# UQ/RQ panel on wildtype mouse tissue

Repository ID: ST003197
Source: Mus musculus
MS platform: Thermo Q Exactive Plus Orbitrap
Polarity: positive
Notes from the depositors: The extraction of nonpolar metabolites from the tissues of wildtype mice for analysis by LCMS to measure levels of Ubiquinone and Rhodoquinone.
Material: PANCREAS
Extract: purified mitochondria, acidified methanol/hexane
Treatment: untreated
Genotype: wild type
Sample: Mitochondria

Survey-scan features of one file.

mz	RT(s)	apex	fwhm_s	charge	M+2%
874.731	109	5.9e4	1	-	-
761.357	109	3.6e4	1	-	-
912.539	109	4.7e4	1	-	-
830.572	109	4.9e4	2	-	-
873.577	109	4.6e4	1	-	-
772.580	109	7.7e4	1	-	-
831.554	109	4.3e4	5	-	-
822.544	109	7.3e4	41	-	-
770.566	109	5.9e4	1	-	-
819.527	110	4.9e4	1	-	-
777.560	110	6.9e4	12	-	-
863.507	110	6.2e4	1	-	-
851.567	110	4.8e4	1	-	-
943.484	110	3.1e4	3	-	-
789.015	110	3.6e4	5	-	-
818.529	110	9.8e4	1	-	-
868.543	110	3.4e4	4	-	-
886.531	110	5.9e4	3	-	-
901.536	110	4.1e4	2	-	-
957.521	110	3.3e4	7	-	-
907.594	110	4.4e4	1	-	-
854.562	110	4.0e4	2	-	-
794.572	110	8.1e4	1	-	-
912.541	110	4.2e4	2	-	-
829.561	110	3.8e4	3	-	-
843.564	110	3.6e4	5	-	-
929.568	110	3.1e4	1	-	-
824.603	111	4.9e4	2	-	-
873.562	111	4.8e4	3	-	-
831.562	111	3.9e4	3	-	-
800.551	111	3.5e4	1	-	-
845.540	111	4.4e4	3	-	-
805.038	111	3.1e4	4	-	-
944.483	111	3.4e4	8	-	-
770.571	111	6.6e4	3	-	-
864.541	111	4.6e4	2	1	-
821.565	111	4.0e4	2	-	-
802.548	111	5.9e4	1	-	-
631.557	111	3.7e4	11	-	-
733.589	111	7.1e4	1	-	-
874.717	111	6.4e4	3	-	-
818.533	112	8.6e4	1	-	-
848.565	112	6.3e4	2	-	-
772.580	112	6.6e4	1	-	-
828.555	112	5.6e4	5	-	-
824.606	112	4.8e4	1	-	-
864.534	112	4.3e4	2	-	-
799.551	112	3.3e4	1	-	-
803.561	112	3.2e4	2	-	-
794.565	112	6.9e4	2	-	-
600.512	112	5.1e4	2	-	-
800.550	112	3.5e4	1	-	-
901.532	112	4.0e4	1	-	-
943.479	112	3.3e4	2	-	-
760.808	112	8.9e4	3	-	-
907.602	112	4.4e4	2	-	-
863.512	113	6.0e4	3	-	-
702.542	113	6.2e4	56	1	-
942.485	113	5.2e4	29	-	-
892.491	113	5.2e4	2	-	-
882.513	113	3.6e4	3	-	-
851.555	113	4.8e4	2	-	-
878.550	113	6.1e4	2	-	-
772.596	113	5.8e4	2	-	-
820.574	113	5.7e4	3	-	-
799.544	113	5.3e4	4	-	-
846.541	113	4.4e4	2	-	-
852.550	114	3.2e4	1	-	-
854.562	114	4.1e4	2	-	-
894.550	114	3.7e4	2	-	-
773.570	114	3.7e4	1	-	-
759.222	114	7.1e4	126	-	-
845.548	114	4.1e4	1	-	-
868.541	114	3.1e4	7	-	-
861.635	114	3.1e4	1	-	-
903.567	114	3.6e4	1	-	-
934.529	114	3.4e4	3	-	-
766.556	114	8.3e4	1	-	-
863.516	114	5.3e4	2	-	-
901.545	114	3.5e4	1	-	-
822.543	114	7.5e4	8	-	-
878.535	114	6.3e4	2	-	-
886.541	115	5.5e4	2	-	-
773.532	115	4.2e4	1	-	-
903.557	115	3.7e4	2	-	-
881.500	115	6.5e4	9	-	-
802.565	115	4.9e4	5	-	-
818.528	115	6.7e4	1	-	-
926.524	115	4.3e4	2	-	-
864.551	115	4.0e4	1	-	-
843.551	115	3.1e4	1	-	-
820.586	115	5.3e4	2	-	-
892.503	115	5.1e4	2	-	-
929.577	115	3.3e4	2	-	-
771.575	115	3.7e4	4	-	-
824.609	115	5.9e4	1	-	-
854.570	115	3.5e4	1	-	-
821.565	115	3.4e4	5	-	-
819.583	116	5.2e4	3	-	-
863.512	116	5.7e4	1	-	-
818.579	116	8.2e4	1	-	-
805.560	116	4.4e4	6	-	-
886.530	116	5.0e4	1	-	-
750.580	116	4.2e4	2	-	-
931.514	116	4.0e4	5	-	-
860.628	117	6.8e4	3	-	-
824.610	117	5.9e4	2	-	-
851.564	117	6.9e4	4	-	-
829.562	117	4.4e4	3	-	-
776.556	117	1.1e5	2	-	-
800.531	117	6.5e4	2	-	-
816.567	117	6.5e4	13	-	-
946.576	117	4.0e4	1	-	-
932.503	117	3.5e4	4	-	-
845.541	117	6.0e4	4	-	-
805.548	117	5.7e4	1	-	-
780.055	117	3.2e4	5	-	-
770.573	117	8.6e4	5	-	-
818.521	117	8.0e4	1	-	-
820.587	117	6.1e4	4	-	-
849.558	117	4.8e4	9	-	-
893.474	117	4.5e4	8	-	-
656.564	117	3.1e4	12	-	-
874.721	117	1.0e5	6	-	-
824.538	117	6.5e4	2	-	-
886.518	117	6.5e4	1	-	-
873.561	117	5.5e4	7	-	-
831.567	117	4.7e4	3	-	-
805.567	117	5.4e4	0	-	-
846.547	118	4.5e4	2	-	-
761.039	118	3.3e4	1	-	-
804.564	118	1.1e5	7	-	-
735.784	118	5.3e4	27	-	-
799.535	118	9.2e4	3	1	-
761.817	118	5.5e4	26	-	-
773.536	118	5.4e4	5	-	-
891.467	118	4.9e4	6	-	-
789.016	118	3.8e4	6	-	-
816.683	118	7.2e4	1	-	-
928.600	118	4.5e4	2	-	-
781.057	118	4.1e4	1	-	-
615.472	118	1.1e5	3	1	-
721.589	118	8.6e4	4	-	-
885.565	118	7.1e4	1	-	-
802.553	118	6.6e4	1	-	-
886.535	118	5.5e4	2	-	-
868.547	118	3.9e4	2	-	-
878.567	118	8.4e4	3	-	-
719.572	118	6.0e4	6	-	-
912.551	118	5.8e4	4	-	-
734.219	118	5.1e4	1	-	-
864.660	118	4.1e4	2	-	-
923.723	118	3.5e4	2	-	-
742.568	118	3.4e4	4	-	-
818.525	119	9.1e4	2	-	-
825.541	119	3.6e4	1	-	-
771.589	119	3.3e4	2	-	-
881.516	119	5.1e4	1	-	-
819.587	119	4.8e4	2	-	-
901.558	119	4.2e4	4	-	-
794.574	119	1.0e5	4	1	-
830.563	119	5.6e4	7	-	-
823.545	119	5.1e4	3	-	-
735.355	119	4.9e4	1	-	-
805.561	119	5.2e4	2	-	-
827.582	119	5.5e4	2	-	-
829.562	119	3.9e4	3	-	-
863.516	119	6.1e4	3	-	-
942.490	119	4.7e4	12	-	-
803.556	119	4.6e4	8	-	-
892.515	119	8.2e4	2	-	-
918.545	119	7.8e4	8	1	-
800.532	119	6.6e4	1	-	-
771.578	119	4.6e4	3	-	-
797.084	119	3.6e4	2	-	-
883.515	119	3.1e4	1	-	-
794.069	120	4.1e4	5	-	-
750.585	120	3.3e4	0	-	-
880.494	120	8.4e4	86	1	-
851.568	120	7.0e4	1	-	-
822.558	120	5.3e4	1	-	-
852.552	120	4.9e4	4	-	-
868.542	120	3.2e4	1	-	-
927.531	120	3.2e4	1	-	-
733.582	120	9.0e4	2	-	-
773.073	120	4.1e4	2	-	-
946.574	120	3.5e4	1	-	-
601.517	120	3.1e4	7	-	-
845.540	120	5.0e4	4	-	-
800.551	120	4.9e4	3	-	-
854.575	120	3.4e4	1	-	-
654.551	120	3.3e4	3	-	-
770.057	120	3.1e4	5	-	-
881.513	120	5.1e4	1	-	-
892.521	120	6.2e4	1	-	-
885.561	120	6.2e4	1	-	-
824.536	120	5.0e4	1	-	-
928.598	120	4.3e4	2	-	-
833.240	120	3.4e4	8	-	-
631.557	120	3.3e4	6	-	-
